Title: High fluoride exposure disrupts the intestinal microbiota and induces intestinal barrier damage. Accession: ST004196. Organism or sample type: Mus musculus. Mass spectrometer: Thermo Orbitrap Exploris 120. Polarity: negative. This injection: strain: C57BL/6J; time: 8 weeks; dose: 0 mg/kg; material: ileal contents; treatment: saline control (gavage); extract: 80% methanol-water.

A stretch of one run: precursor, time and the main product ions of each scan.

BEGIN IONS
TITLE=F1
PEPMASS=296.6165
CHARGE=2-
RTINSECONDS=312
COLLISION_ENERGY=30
296.616 100
96.960 3
496.272 2
134.894 2
497.281 1
279.197 1
END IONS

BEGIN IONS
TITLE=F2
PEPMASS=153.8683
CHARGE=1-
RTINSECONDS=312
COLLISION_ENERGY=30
153.868 100
92.921 1
END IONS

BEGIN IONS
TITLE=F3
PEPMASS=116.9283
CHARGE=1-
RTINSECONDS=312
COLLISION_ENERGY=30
116.928 100
99.926 1
END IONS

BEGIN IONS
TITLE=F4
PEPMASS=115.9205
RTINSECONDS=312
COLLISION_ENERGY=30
115.920 100
99.926 5
END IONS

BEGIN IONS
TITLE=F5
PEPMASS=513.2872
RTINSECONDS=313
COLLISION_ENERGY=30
513.287 100
227.201 9
228.205 8
57.033 4
453.279 3
96.960 2
452.274 2
224.069 1
98.955 1
80.965 1
200.859 1
END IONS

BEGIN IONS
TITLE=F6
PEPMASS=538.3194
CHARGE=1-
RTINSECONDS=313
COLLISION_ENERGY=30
538.319 100
152.996 9
451.281 3
78.959 2
437.267 1
116.929 1
96.960 1
80.965 1
253.216 1
409.344 1
END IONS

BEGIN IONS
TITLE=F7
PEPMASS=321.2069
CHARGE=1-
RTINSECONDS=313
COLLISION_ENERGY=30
321.207 100
303.196 26
80.965 8
96.960 3
199.852 2
277.218 1
259.206 1
276.786 1
END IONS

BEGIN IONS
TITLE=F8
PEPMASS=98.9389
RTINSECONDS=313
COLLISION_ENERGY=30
98.939 100
55.019 2
76.101 1
END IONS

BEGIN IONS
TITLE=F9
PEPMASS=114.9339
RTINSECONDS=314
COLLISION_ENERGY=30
114.934 100
99.926 3
97.931 1
END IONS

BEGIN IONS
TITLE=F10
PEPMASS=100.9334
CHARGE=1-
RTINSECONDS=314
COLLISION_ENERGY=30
100.933 100
99.926 1
101.024 1
END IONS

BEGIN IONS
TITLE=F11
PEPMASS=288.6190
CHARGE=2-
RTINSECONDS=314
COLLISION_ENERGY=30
288.619 100
96.960 4
480.277 2
176.860 2
479.265 1
80.965 1
442.209 1
61.277 1
124.640 1
125.304 1
END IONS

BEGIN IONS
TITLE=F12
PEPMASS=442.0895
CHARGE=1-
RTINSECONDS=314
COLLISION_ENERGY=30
442.089 100
160.842 85
407.119 5
END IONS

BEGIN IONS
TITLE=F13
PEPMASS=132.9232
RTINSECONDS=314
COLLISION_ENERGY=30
115.920 100
132.923 42
100.933 23
END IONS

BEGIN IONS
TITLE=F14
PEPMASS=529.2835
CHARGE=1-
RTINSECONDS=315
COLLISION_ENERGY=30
529.283 100
116.929 1
100.934 1
485.276 1
END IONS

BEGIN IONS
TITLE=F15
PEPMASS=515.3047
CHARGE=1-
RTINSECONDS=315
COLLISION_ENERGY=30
515.303 100
57.257 4
96.960 1
END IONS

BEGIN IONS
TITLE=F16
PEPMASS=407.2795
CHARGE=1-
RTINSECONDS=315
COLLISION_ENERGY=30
407.275 100
145.098 1
325.184 1
80.965 1
79.957 1
363.289 1
END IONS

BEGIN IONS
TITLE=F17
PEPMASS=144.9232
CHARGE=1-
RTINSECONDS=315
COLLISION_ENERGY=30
100.933 100
END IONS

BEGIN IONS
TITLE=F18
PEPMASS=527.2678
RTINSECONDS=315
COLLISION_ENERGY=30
527.266 100
483.277 23
100.933 9
144.923 5
152.995 3
96.960 3
116.928 2
200.858 1
154.999 1
439.270 1
END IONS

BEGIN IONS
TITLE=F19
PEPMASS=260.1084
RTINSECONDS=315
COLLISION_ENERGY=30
260.108 100
96.960 5
146.923 4
221.842 4
102.933 2
223.839 2
79.958 1
50.916 1
225.972 1
END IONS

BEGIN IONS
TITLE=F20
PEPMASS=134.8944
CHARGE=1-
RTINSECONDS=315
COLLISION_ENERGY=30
134.894 100
134.866 2
134.921 1
END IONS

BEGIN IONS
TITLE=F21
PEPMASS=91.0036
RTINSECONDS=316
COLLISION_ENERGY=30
44.998 100
END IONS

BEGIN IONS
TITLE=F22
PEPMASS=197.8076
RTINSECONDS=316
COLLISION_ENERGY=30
197.808 100
162.839 60
160.842 23
END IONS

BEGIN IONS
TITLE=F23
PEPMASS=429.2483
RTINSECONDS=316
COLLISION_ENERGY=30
339.183 100
293.178 87
102.933 72
291.163 48
337.168 25
130.940 22
323.059 14
289.147 13
394.145 9
118.900 6
295.192 6
311.809 5
299.042 5
257.819 4
272.839 4
349.746 4
END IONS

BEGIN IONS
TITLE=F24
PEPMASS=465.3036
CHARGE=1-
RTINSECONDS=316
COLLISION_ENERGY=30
465.303 100
96.960 7
END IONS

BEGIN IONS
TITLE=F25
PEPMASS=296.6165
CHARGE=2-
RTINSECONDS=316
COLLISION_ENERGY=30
296.616 100
96.960 3
496.272 3
134.895 3
497.277 1
END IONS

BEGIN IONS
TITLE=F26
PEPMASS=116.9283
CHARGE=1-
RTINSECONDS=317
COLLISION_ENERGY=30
116.928 100
99.926 1
END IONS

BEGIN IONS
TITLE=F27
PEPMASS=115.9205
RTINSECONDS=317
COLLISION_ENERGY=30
115.920 100
99.926 5
END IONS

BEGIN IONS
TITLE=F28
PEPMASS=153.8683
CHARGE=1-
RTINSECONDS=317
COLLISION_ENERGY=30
153.868 100
153.901 1
END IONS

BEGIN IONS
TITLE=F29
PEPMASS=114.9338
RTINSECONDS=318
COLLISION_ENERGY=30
114.934 100
99.926 4
97.931 2
END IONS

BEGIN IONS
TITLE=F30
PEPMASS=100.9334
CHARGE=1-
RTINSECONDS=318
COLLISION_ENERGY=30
100.933 100
99.926 1
101.024 1
END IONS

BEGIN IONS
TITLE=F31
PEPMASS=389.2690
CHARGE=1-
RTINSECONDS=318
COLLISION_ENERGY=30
389.268 100
343.265 1
END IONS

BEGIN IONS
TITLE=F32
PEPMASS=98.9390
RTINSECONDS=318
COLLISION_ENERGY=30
98.939 100
55.019 1
END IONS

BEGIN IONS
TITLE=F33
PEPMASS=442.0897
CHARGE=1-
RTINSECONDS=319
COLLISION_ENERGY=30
442.089 100
160.842 82
407.121 4
END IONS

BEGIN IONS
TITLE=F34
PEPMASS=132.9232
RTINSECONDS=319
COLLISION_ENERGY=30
115.921 100
132.923 42
100.933 24
END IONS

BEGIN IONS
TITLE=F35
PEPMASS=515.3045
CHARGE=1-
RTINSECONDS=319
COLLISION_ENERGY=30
515.302 100
515.503 1
515.140 1
515.102 1
514.291 1
515.465 1
END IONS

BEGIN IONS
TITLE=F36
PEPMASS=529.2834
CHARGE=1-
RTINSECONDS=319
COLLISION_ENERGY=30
529.282 100
116.928 4
483.312 2
483.167 1
100.933 1
96.959 1
144.923 1
485.277 1
80.965 1
END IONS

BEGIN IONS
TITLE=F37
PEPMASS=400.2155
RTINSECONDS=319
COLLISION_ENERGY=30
124.007 100
364.170 85
400.215 74
103.913 39
118.900 37
135.902 20
119.908 17
99.926 11
365.172 8
320.182 5
END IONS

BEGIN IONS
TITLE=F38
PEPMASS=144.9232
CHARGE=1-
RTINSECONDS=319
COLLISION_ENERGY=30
100.933 100
END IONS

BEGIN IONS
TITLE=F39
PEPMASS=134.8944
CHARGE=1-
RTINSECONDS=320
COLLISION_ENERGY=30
134.894 100
134.866 2
134.922 1
END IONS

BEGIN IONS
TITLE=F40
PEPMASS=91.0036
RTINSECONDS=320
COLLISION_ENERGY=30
44.998 100
END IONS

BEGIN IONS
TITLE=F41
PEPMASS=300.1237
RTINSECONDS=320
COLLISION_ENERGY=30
300.123 100
199.851 8
138.019 7
136.892 4
134.894 4
149.097 1
200.851 1
187.940 1
84.878 1
139.005 1
101.869 1
END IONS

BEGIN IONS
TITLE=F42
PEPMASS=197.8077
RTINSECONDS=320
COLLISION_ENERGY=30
197.808 100
162.839 61
160.842 24
END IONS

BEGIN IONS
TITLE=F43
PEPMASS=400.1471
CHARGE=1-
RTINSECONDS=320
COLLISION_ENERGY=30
124.007 100
400.146 81
364.170 48
118.900 21
103.912 20
135.902 11
119.907 9
99.926 6
END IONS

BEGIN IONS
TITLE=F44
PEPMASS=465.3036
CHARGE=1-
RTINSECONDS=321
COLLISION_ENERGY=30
465.303 100
96.960 8
END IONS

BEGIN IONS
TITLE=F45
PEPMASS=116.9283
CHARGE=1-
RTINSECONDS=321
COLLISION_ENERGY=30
116.928 100
99.926 1
END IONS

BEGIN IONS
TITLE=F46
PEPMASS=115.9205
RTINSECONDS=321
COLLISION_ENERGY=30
115.920 100
99.926 5
END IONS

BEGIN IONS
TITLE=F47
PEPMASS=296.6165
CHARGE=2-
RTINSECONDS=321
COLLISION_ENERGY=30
296.616 100
134.894 4
496.275 3
96.960 3
135.895 1
497.277 1
END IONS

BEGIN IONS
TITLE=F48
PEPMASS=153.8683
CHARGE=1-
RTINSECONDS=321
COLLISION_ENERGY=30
153.868 100
123.999 1
END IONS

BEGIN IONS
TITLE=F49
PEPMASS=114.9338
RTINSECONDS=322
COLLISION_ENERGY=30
114.934 100
99.926 4
97.931 2
END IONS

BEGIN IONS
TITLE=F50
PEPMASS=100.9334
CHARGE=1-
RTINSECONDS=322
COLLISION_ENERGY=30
100.933 100
99.926 1
END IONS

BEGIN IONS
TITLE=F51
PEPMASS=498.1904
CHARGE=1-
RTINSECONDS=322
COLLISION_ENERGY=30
100.933 100
418.179 58
393.184 48
309.254 44
498.190 43
116.928 33
436.188 32
367.169 31
352.260 30
438.300 30
96.960 29
252.956 22
115.944 18
269.248 17
462.168 15
334.248 13
207.981 13
125.928 12
END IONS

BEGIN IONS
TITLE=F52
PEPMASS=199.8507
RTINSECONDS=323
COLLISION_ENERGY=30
162.839 100
164.836 88
199.851 73
79.957 7
160.018 6
END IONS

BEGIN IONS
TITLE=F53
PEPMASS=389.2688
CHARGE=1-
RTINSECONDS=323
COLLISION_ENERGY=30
389.268 100
345.279 1
END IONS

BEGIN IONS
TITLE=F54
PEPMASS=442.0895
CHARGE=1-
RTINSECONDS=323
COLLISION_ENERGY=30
442.089 100
160.842 93
407.120 5
END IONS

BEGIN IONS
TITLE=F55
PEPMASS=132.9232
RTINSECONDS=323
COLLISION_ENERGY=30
115.920 100
132.923 44
100.933 22
END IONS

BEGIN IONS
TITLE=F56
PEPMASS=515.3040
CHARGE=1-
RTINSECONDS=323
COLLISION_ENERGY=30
515.302 100
515.099 1
515.504 1
515.464 1
515.140 1
END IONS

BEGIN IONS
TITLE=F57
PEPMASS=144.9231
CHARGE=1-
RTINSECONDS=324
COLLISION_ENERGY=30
100.933 100
END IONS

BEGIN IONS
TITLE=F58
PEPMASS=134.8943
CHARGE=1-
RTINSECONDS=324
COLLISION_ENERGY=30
134.894 100
117.917 1
END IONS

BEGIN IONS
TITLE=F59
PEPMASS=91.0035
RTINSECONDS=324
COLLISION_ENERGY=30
44.998 100
END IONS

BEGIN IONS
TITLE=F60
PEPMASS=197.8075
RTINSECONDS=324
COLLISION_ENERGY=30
197.808 100
162.839 62
160.842 23
END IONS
